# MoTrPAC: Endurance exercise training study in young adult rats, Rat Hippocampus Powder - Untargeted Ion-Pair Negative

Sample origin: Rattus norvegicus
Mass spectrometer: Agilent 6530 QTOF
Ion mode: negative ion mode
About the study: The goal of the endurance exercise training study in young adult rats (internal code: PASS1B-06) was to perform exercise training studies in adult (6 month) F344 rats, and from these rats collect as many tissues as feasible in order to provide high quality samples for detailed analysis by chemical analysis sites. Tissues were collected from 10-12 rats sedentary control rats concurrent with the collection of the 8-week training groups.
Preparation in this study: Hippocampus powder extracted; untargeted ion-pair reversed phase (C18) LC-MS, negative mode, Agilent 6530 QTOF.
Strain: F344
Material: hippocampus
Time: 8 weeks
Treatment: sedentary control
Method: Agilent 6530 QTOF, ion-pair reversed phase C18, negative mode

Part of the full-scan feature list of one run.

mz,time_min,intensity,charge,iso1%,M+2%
634.932,0.16,1.1e3,-,-,-
654.916,0.16,1.1e3,-,-,-
614.917,0.26,1.1e3,-,-,-
141.017,0.29,2.7e3,-,-,-
310.203,0.31,2.8e3,-,-,-
119.036,0.31,1.0e3,-,-,-
558.959,0.39,1.1e3,-,-,-
572.943,0.39,1.0e3,-,-,-
576.941,0.42,1.4e3,-,-,-
620.999,0.44,1.0e3,-,-,-
690.912,0.47,1.0e3,1,48,-
734.916,0.47,1.0e3,-,-,-
574.946,0.51,1.2e3,-,-,-
692.914,0.51,1.1e3,-,-,-
616.936,0.51,1.1e3,-,-,-
534.918,0.52,1.9e3,-,-,-
552.885,0.62,1.0e3,-,-,-
640.944,0.64,1.0e3,-,-,-
540.971,0.66,1.4e3,-,-,-
518.951,0.67,1.3e3,-,-,-
574.954,0.69,1.3e3,-,-,-
634.886,0.69,1.1e3,-,-,-
514.958,0.71,1.1e3,-,-,-
614.923,0.72,1.2e3,-,-,-
658.936,0.79,1.0e3,-,-,-
612.910,0.81,1.0e3,-,-,-
600.953,0.84,1.1e3,-,-,-
576.932,0.87,1.2e3,-,-,-
554.968,0.87,1.0e3,-,-,-
116.929,0.91,2.2e3,-,-,-
616.923,0.92,1.1e3,-,-,-
532.926,0.92,1.0e3,-,-,-
744.986,0.99,4.1e3,-,-,-
738.951,1.01,3.1e3,-,-,-
1000.951,1.01,2.5e3,-,-,-
911.029,1.02,4.7e3,-,-,-
1037.935,1.02,2.8e3,-,-,-
1146.930,1.02,2.7e3,-,-,-
656.947,1.02,1.8e3,-,-,-
480.015,1.07,3.8e3,-,-,-
